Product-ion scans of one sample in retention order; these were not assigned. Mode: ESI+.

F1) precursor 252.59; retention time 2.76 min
<pre>
• 63.64;19
• 97.85;19
• 106.93;7
• 132.07;12
• 134.75;18
• 141.73;22
• 142.86;10
• 154.18;13
• 182.63;21
• 184.70;21
• 191.46;21
• 198.64;42
• 199.11;8
• 201.16;15
• 216.62;50
• 216.78;15
• 217.89;7
• 217.92;10
• 220.58;22
• 224.82;18
• 230.59;18
• 233.94;14
• 234.61;100
• 235.60;48
• 236.09;4
• 236.60;36
• 248.57;39
• 249.74;13
• 252.59;38
</pre>

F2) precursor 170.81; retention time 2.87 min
<pre>
• 91.27;37
• 96.96;33
• 106.81;31
• 107.30;58
• 115.83;40
• 116.76;30
• 116.78;37
• 118.35;11
• 133.79;37
• 134.74;100
• 134.78;54
• 138.18;33
• 142.78;42
• 152.73;64
• 154.76;26
• 170.71;45
</pre>

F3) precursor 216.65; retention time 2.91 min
<pre>
• 53.01;54
• 133.73;44
• 135.75;48
• 151.39;59
• 152.73;52
• 154.71;49
• 156.74;45
• 171.86;49
• 174.72;51
• 176.72;48
• 182.67;78
• 183.17;39
• 184.67;51
• 189.69;53
• 189.84;34
• 191.66;100
• 197.71;56
• 197.89;35
• 200.09;34
• 200.65;45
• 212.63;42
• 214.60;46
</pre>

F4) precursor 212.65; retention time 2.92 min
<pre>
• 51.33;29
• 106.81;33
• 115.80;62
• 116.80;26
• 120.78;30
• 124.79;37
• 124.84;23
• 133.78;100
• 134.78;29
• 138.75;29
• 142.76;25
• 142.78;33
• 143.04;8
• 154.27;32
• 156.74;25
• 173.69;31
• 174.72;26
• 175.13;30
• 184.70;26
</pre>

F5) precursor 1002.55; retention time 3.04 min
<pre>
• 131.32;13
• 222.73;48
• 233.76;34
• 331.96;5
• 703.91;29
• 721.64;33
• 738.04;41
• 765.79;29
• 840.88;32
• 891.34;33
• 942.58;60
• 942.63;100
• 943.64;19
• 944.63;17
• 948.68;13
</pre>

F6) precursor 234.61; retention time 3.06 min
<pre>
• 50.86;32
• 55.54;51
• 57.62;41
• 75.94;4
• 85.33;38
• 114.88;11
• 120.75;33
• 120.92;26
• 132.71;32
• 133.90;25
• 158.69;36
• 158.75;39
• 168.95;11
• 173.84;33
• 180.66;35
• 181.90;4
• 198.63;33
• 200.63;32
• 201.16;34
• 205.78;41
• 208.61;39
• 216.62;39
• 221.59;35
• 232.61;32
• 234.61;100
• 234.77;7
</pre>

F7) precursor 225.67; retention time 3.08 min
<pre>
• 83.31;28
• 104.80;31
• 115.83;28
• 116.76;37
• 120.78;49
• 122.79;38
• 138.76;44
• 140.75;34
• 149.87;34
• 156.74;68
• 164.98;28
• 166.72;44
• 168.33;36
• 170.79;24
• 174.73;100
• 182.43;32
• 184.70;64
• 200.68;45
• 202.68;37
</pre>

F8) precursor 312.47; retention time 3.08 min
<pre>
• 77.72;35
• 105.04;26
• 113.93;35
• 134.75;32
• 134.88;29
• 142.99;12
• 148.79;44
• 149.84;32
• 150.79;43
• 162.05;53
• 184.65;38
• 189.64;52
• 232.58;38
• 243.55;33
• 244.95;22
• 250.58;48
• 255.82;28
• 258.53;38
• 260.52;35
• 264.04;32
• 269.25;12
• 284.82;32
• 287.65;41
• 290.47;36
• 292.73;22
• 294.48;100
• 295.88;8
• 309.46;40
• 310.73;26
• 312.47;41
• 312.75;27
</pre>

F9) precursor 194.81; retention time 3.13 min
<pre>
• 52.22;47
• 62.07;69
• 99.82;41
• 101.79;41
• 108.87;32
• 117.76;55
• 122.77;41
• 124.85;23
• 129.75;40
• 134.75;41
• 138.75;43
• 139.68;52
• 140.77;49
• 147.93;47
• 150.88;54
• 152.73;47
• 156.74;100
• 158.75;53
• 162.71;51
• 174.71;97
• 175.84;18
• 177.22;17
• 192.71;52
• 192.82;55
</pre>

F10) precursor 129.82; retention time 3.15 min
<pre>
• 89.24;77
• 97.85;100
• 116.76;91
</pre>

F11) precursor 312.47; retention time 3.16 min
<pre>
• 79.58;30
• 118.92;26
• 135.87;38
• 138.83;51
• 151.84;23
• 152.01;11
• 152.84;38
• 177.11;16
• 184.07;34
• 188.70;52
• 206.72;38
• 210.26;19
• 214.68;42
• 215.10;15
• 216.83;46
• 217.69;28
• 242.56;38
• 257.76;35
• 258.52;76
• 260.02;12
• 260.51;35
• 261.84;9
• 264.70;14
• 270.02;34
• 271.01;49
• 276.51;38
• 278.51;46
• 290.69;28
• 291.40;11
• 292.50;38
• 294.49;62
• 296.88;13
• 299.47;56
• 305.05;29
• 312.48;100
</pre>

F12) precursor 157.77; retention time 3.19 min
<pre>
• 88.82;85
• 89.32;43
• 97.81;33
• 106.81;31
• 115.80;73
• 116.76;21
• 117.76;37
• 124.79;28
• 133.78;100
• 134.75;36
• 134.78;32
• 135.05;15
• 136.78;27
• 142.78;42
• 144.76;37
• 152.73;32
</pre>

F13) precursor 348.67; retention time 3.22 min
<pre>
• 48.21;9
• 106.93;18
• 108.64;20
• 150.37;18
• 163.14;8
• 170.71;24
• 180.83;21
• 190.72;25
• 210.61;27
• 221.84;20
• 223.73;9
• 233.59;19
• 261.63;24
• 276.50;5
• 279.73;23
• 297.27;7
• 310.52;16
• 312.94;20
• 319.44;9
• 322.42;23
• 323.77;24
• 331.57;21
• 348.67;100
• 348.78;8
</pre>

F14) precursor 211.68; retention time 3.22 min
<pre>
• 56.82;70
• 57.31;65
• 97.82;68
• 102.69;50
• 104.92;36
• 116.84;23
• 118.98;20
• 124.79;71
• 133.78;100
• 133.92;31
• 134.88;43
• 138.75;51
• 141.76;56
• 142.78;53
• 143.28;66
• 143.78;49
• 147.79;49
• 168.73;47
• 170.72;49
• 174.83;24
• 175.10;24
• 175.54;60
• 182.72;49
</pre>

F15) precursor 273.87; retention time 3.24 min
<pre>
• 96.88;21
• 109.86;24
• 127.25;27
• 129.39;26
• 130.80;28
• 135.71;25
• 136.72;26
• 152.74;25
• 158.70;49
• 172.75;29
• 180.68;27
• 180.83;30
• 183.90;16
• 187.14;5
• 188.70;25
• 210.65;27
• 230.59;30
• 230.75;27
• 234.61;100
• 234.64;41
• 252.55;27
• 264.70;24
• 271.53;30
</pre>

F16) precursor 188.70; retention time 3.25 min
<pre>
• 74.91;6
• 81.75;33
• 116.76;100
• 118.77;43
• 119.94;11
• 122.78;20
• 134.74;42
• 135.74;40
• 138.75;32
• 140.76;35
• 141.76;32
• 152.73;47
• 156.73;50
• 159.74;33
• 170.64;28
• 174.73;52
• 184.67;54
</pre>

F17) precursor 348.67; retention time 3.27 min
<pre>
• 122.90;7
• 129.78;13
• 148.32;49
• 148.83;33
• 177.86;41
• 188.24;49
• 195.81;49
• 196.80;37
• 210.79;23
• 225.78;44
• 236.55;50
• 240.18;28
• 242.55;46
• 243.58;47
• 254.55;36
• 254.68;20
• 270.03;42
• 276.54;47
• 279.71;37
• 280.73;17
• 289.97;51
• 295.65;38
• 299.46;100
• 304.45;30
• 306.42;37
• 308.72;31
• 316.39;23
• 326.38;47
• 341.58;24
• 346.84;26
• 348.68;42
</pre>

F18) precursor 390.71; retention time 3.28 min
<pre>
• 110.88;88
• 119.90;59
• 131.91;59
• 134.74;75
• 144.30;67
• 148.80;52
• 160.69;53
• 174.85;72
• 178.88;55
• 189.79;53
• 197.83;70
• 227.82;48
• 230.79;53
• 250.51;56
• 259.52;52
• 262.54;81
• 272.53;44
• 282.47;62
• 282.63;91
• 284.76;47
• 295.65;45
• 303.43;75
• 303.84;19
• 305.38;86
• 307.50;81
• 318.44;44
• 321.92;72
• 329.41;100
• 336.38;55
• 352.39;69
• 354.36;61
• 358.84;80
• 359.56;64
• 368.33;34
• 386.33;73
• 388.68;53
</pre>

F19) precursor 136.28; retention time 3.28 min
<pre>
• 61.63;40
• 68.63;5
• 116.76;100
• 119.91;40
</pre>

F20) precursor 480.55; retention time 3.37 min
<pre>
• 55.09;45
• 87.09;55
• 152.83;37
• 153.49;6
• 155.80;39
• 171.83;35
• 244.63;31
• 278.69;53
• 286.47;34
• 294.76;21
• 303.37;35
• 307.42;20
• 330.37;31
• 332.94;40
• 345.85;33
• 347.17;5
• 350.36;37
• 351.87;38
• 352.61;31
• 360.84;44
• 363.37;22
• 365.93;38
• 370.54;42
• 380.59;28
• 401.33;45
• 413.23;32
• 446.14;19
• 449.02;26
• 464.15;9
• 470.24;7
• 478.26;24
• 480.56;100
</pre>

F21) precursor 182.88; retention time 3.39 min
<pre>
• 46.02;29
• 73.39;57
• 98.32;42
• 102.31;46
• 103.93;26
• 107.80;40
• 115.80;40
• 120.78;68
• 124.79;100
• 133.78;75
• 134.28;93
• 134.75;91
• 138.75;49
• 140.78;41
• 143.27;45
• 151.77;44
• 154.80;8
• 156.74;44
• 170.71;51
</pre>

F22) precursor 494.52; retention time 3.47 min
<pre>
• 119.91;26
• 150.82;29
• 198.80;21
• 242.59;20
• 255.68;15
• 263.50;18
• 263.62;12
• 266.73;14
• 291.44;16
• 310.80;17
• 335.76;14
• 341.75;13
• 346.39;19
• 355.64;12
• 362.35;26
• 368.31;15
• 368.43;10
• 377.36;17
• 378.25;18
• 378.29;15
• 385.21;26
• 387.69;15
• 414.26;17
• 424.76;18
• 429.60;19
• 434.58;14
• 436.59;15
• 442.13;14
• 446.20;16
• 454.67;25
• 455.57;14
• 463.53;11
• 486.59;26
• 492.51;14
• 492.55;26
• 494.52;100
</pre>

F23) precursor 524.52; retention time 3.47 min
<pre>
• 132.89;30
• 159.88;20
• 166.24;25
• 168.73;26
• 237.75;18
• 243.29;28
• 256.74;23
• 267.62;29
• 299.47;19
• 301.24;11
• 307.75;26
• 320.09;23
• 324.43;19
• 328.86;21
• 338.78;18
• 347.97;27
• 354.36;16
• 389.79;29
• 392.24;10
• 394.89;15
• 415.27;24
• 419.71;22
• 425.19;21
• 425.71;40
• 426.19;15
• 431.26;12
• 434.15;20
• 441.95;20
• 451.26;20
• 475.57;14
• 488.73;20
• 511.20;25
• 518.20;18
• 522.49;23
• 522.52;16
• 524.52;100
</pre>

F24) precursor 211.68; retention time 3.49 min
<pre>
• 50.60;52
• 69.49;46
• 106.81;49
• 107.30;43
• 118.88;34
• 119.76;39
• 122.77;51
• 124.79;45
• 127.85;36
• 132.01;32
• 132.75;42
• 132.90;43
• 133.79;52
• 134.75;39
• 134.92;25
• 144.86;24
• 145.74;42
• 154.73;50
• 159.19;50
• 163.73;47
• 170.71;38
• 172.72;39
• 194.63;100
</pre>

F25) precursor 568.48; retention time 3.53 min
<pre>
• 153.02;6
• 174.77;7
• 183.80;9
• 196.83;7
• 203.12;7
• 207.82;7
• 211.83;7
• 240.45;8
• 300.49;6
• 308.44;8
• 309.83;6
• 330.86;7
• 350.52;7
• 351.51;8
• 351.68;4
• 364.61;9
• 384.57;3
• 401.28;7
• 416.37;10
• 417.23;6
• 418.37;9
• 418.85;12
• 425.21;10
• 428.72;10
• 430.16;4
• 437.50;6
• 443.78;9
• 455.73;10
• 469.64;8
• 484.62;5
• 486.44;5
• 500.35;6
• 523.37;8
• 531.50;6
• 568.21;7
• 568.48;100
</pre>

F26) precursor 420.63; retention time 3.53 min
<pre>
• 100.75;67
• 126.85;56
• 134.49;46
• 204.83;87
• 205.84;42
• 214.77;46
• 226.74;54
• 233.59;73
• 235.67;39
• 236.80;50
• 267.91;55
• 288.65;41
• 293.98;55
• 294.77;39
• 310.72;36
• 311.98;53
• 312.76;42
• 314.94;56
• 321.67;42
• 323.40;38
• 324.58;38
• 325.71;56
• 336.31;72
• 342.58;45
• 354.68;41
• 356.00;61
• 357.35;72
• 359.35;62
• 373.28;59
• 386.71;42
• 406.23;50
• 418.56;54
• 418.62;38
• 418.68;36
• 420.62;100
• 420.67;41
</pre>

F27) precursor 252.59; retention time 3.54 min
<pre>
• 50.61;20
• 66.97;23
• 101.98;6
• 105.92;24
• 115.95;23
• 122.86;15
• 132.34;20
• 138.81;19
• 155.25;24
• 156.74;22
• 170.71;23
• 175.73;22
• 198.64;23
• 200.62;23
• 200.65;27
• 201.63;27
• 206.57;19
• 207.10;8
• 210.68;20
• 216.62;37
• 222.81;22
• 231.09;17
• 234.60;100
• 252.58;35
</pre>

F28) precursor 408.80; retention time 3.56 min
<pre>
• 135.86;100
• 142.02;54
• 160.60;48
• 189.72;21
• 190.79;38
• 203.78;49
• 204.83;30
• 236.73;39
• 256.30;29
• 258.53;24
• 269.62;23
• 270.61;42
• 270.72;49
• 278.50;36
• 281.98;47
• 282.58;32
• 296.54;34
• 299.46;41
• 305.52;17
• 316.72;30
• 318.40;20
• 318.43;39
• 329.17;31
• 330.13;32
• 336.40;46
• 346.02;21
• 346.98;44
• 349.35;51
• 354.36;36
• 362.63;39
• 370.34;28
• 371.72;57
• 388.71;36
• 388.77;28
• 392.36;31
• 406.64;32
</pre>

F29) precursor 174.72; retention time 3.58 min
<pre>
• 72.63;28
• 78.68;32
• 85.98;23
• 93.94;3
• 116.76;63
• 120.78;48
• 122.70;42
• 131.13;10
• 131.89;20
• 132.54;42
• 133.78;26
• 134.28;26
• 134.37;26
• 138.76;37
• 142.78;42
• 143.27;33
• 156.31;28
• 156.73;100
• 158.74;29
• 158.86;28
• 160.05;7
• 174.72;43
</pre>

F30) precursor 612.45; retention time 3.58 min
<pre>
• 134.89;15
• 158.83;9
• 163.76;1
• 242.79;10
• 257.07;10
• 258.77;9
• 276.52;12
• 335.92;3
• 359.36;13
• 384.46;11
• 410.25;10
• 429.09;4
• 431.55;10
• 436.69;12
• 445.19;11
• 453.09;9
• 457.35;3
• 460.20;13
• 468.71;12
• 473.22;10
• 486.44;5
• 492.50;2
• 498.04;4
• 502.22;6
• 508.42;18
• 532.16;7
• 553.96;8
• 566.95;14
• 592.39;3
• 604.13;9
• 606.81;3
• 609.65;5
• 612.32;11
• 612.44;100
• 612.53;17
</pre>

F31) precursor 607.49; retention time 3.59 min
<pre>
• 103.13;60
• 119.13;32
• 132.89;100
• 133.89;34
• 176.85;45
• 177.85;39
• 200.82;67
• 230.76;25
• 238.80;44
• 263.69;44
• 267.73;48
• 282.76;39
• 310.45;40
• 346.45;34
• 359.34;62
• 363.57;39
• 390.71;39
• 409.76;57
• 424.23;44
• 424.27;65
• 428.24;28
• 434.28;63
• 444.18;34
• 456.12;29
• 456.35;24
• 458.60;31
• 464.20;29
• 484.61;51
• 488.61;37
• 517.00;52
• 544.97;31
• 590.49;38
• 604.39;32
</pre>

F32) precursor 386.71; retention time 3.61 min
<pre>
• 61.55;19
• 99.11;17
• 130.81;13
• 134.75;14
• 142.80;23
• 173.74;26
• 173.94;19
• 177.28;23
• 177.86;23
• 204.83;100
• 206.84;15
• 208.63;19
• 222.82;17
• 234.61;18
• 240.26;19
• 252.51;20
• 257.73;26
• 260.25;27
• 266.70;17
• 275.71;6
• 281.91;8
• 282.47;20
• 303.70;17
• 304.49;24
• 309.73;10
• 312.63;20
• 314.15;17
• 319.41;24
• 320.42;17
• 326.88;24
• 330.97;22
• 336.41;10
• 351.41;18
• 370.51;26
• 384.72;18
</pre>

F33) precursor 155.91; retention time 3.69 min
<pre>
• 88.82;23
• 97.82;85
• 102.91;18
• 106.81;33
• 107.31;34
• 115.80;53
• 116.76;26
• 120.79;22
• 124.79;23
• 125.29;28
• 125.79;32
• 127.87;6
• 133.78;100
• 134.75;42
• 136.87;14
• 138.75;20
• 142.78;54
• 142.85;4
• 143.01;33
• 143.28;32
• 155.75;20
</pre>

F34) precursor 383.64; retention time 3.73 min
<pre>
• 104.71;5
• 117.83;4
• 120.04;4
• 135.43;4
• 135.50;4
• 137.06;4
• 143.87;4
• 155.91;13
• 156.91;3
• 163.26;4
• 171.15;4
• 175.64;4
• 176.85;4
• 177.86;15
• 182.88;25
• 183.72;4
• 183.88;9
• 186.14;4
• 188.33;5
• 202.35;5
• 204.53;5
• 204.83;100
• 204.88;4
• 222.82;6
• 246.69;4
• 277.78;3
• 284.72;4
• 316.51;5
• 321.02;4
• 331.41;3
• 351.70;3
• 354.37;3
• 376.69;3
• 380.64;7
• 381.14;4
• 383.64;24
</pre>

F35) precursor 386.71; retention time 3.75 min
<pre>
• 177.86;23
• 178.86;3
• 195.84;4
• 204.83;100
• 205.83;11
• 206.83;3
• 222.81;2
</pre>

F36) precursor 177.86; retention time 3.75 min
<pre>
• 52.46;5
• 66.32;50
• 87.81;31
• 100.80;31
• 116.76;81
• 117.14;14
• 118.91;39
• 119.96;5
• 134.75;100
• 135.30;16
• 140.75;22
• 143.75;56
• 152.74;37
• 155.85;42
• 157.73;46
• 158.74;40
• 159.73;21
• 171.81;39
• 173.69;6
• 175.71;48
</pre>

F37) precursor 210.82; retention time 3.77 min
<pre>
• 67.88;5
• 103.59;51
• 106.81;52
• 112.48;47
• 112.83;45
• 115.80;80
• 124.79;100
• 124.88;37
• 132.87;36
• 142.83;45
• 143.78;41
• 144.77;47
• 164.85;49
• 168.70;98
• 170.83;44
• 171.78;51
• 176.72;44
• 185.70;57
• 186.69;41
• 188.79;33
• 192.67;48
• 194.63;51
• 202.34;57
• 206.78;36
• 210.82;44
</pre>

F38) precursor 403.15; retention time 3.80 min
<pre>
• 87.83;46
• 99.57;70
• 115.90;33
• 143.86;59
• 146.88;51
• 191.84;57
• 203.81;52
• 204.83;100
• 218.74;57
• 220.79;60
• 235.15;98
• 258.57;49
• 276.53;49
• 282.50;78
• 296.43;32
• 300.43;67
• 301.65;41
• 305.58;57
• 306.37;63
• 326.41;43
• 328.41;56
• 330.70;52
• 334.89;46
• 341.73;36
• 347.71;51
• 349.39;46
• 349.43;62
• 350.38;73
• 359.42;51
• 362.33;44
• 366.02;54
• 381.14;62
• 400.29;44
• 400.37;54
• 400.68;46
• 400.73;44
</pre>

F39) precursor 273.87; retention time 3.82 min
<pre>
• 73.22;18
• 92.92;11
• 129.03;5
• 152.74;17
• 162.16;2
• 165.36;22
• 174.81;11
• 188.61;20
• 191.66;18
• 200.65;20
• 204.64;18
• 210.60;22
• 212.31;25
• 216.62;16
• 219.01;6
• 234.61;100
• 235.61;21
• 244.59;18
• 246.19;10
• 246.73;15
• 248.57;18
• 251.19;10
• 255.88;12
• 262.53;20
• 268.51;22
• 273.88;21
</pre>

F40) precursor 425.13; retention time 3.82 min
<pre>
• 85.94;38
• 99.90;39
• 132.89;100
• 143.86;53
• 151.68;39
• 165.85;87
• 187.82;46
• 192.79;49
• 204.83;35
• 221.82;46
• 240.72;46
• 242.74;32
• 272.63;47
• 279.16;47
• 292.48;40
• 294.77;61
• 296.47;43
• 309.46;42
• 310.79;40
• 313.20;46
• 320.42;42
• 335.91;37
• 337.90;53
• 347.97;41
• 349.37;35
• 349.49;56
• 360.35;42
• 371.29;41
• 378.41;42
• 388.64;37
• 388.78;59
• 390.63;44
• 401.62;47
• 422.62;47
• 425.08;37
• 425.11;51
</pre>

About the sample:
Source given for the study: Bryozoans and Tunicates
Acquired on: maXis
Preparation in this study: Extracted with ethyl acetate and methanol; UPLC-MS/MS on a Bruker maXis qTOF.
Study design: Benthic interaction samples (mostly bryozoans and tunicates) were collected from ARMS plates in Moorea.
Setting: ARMS plates, Moorea, Pacific Ocean
Method: UPLC-MS/MS qTOF maXis
Extract: ethyl acetate and methanol
Title: Moorea Interactions 2014 UPLC-MS/MS qTOF Maxis
Repository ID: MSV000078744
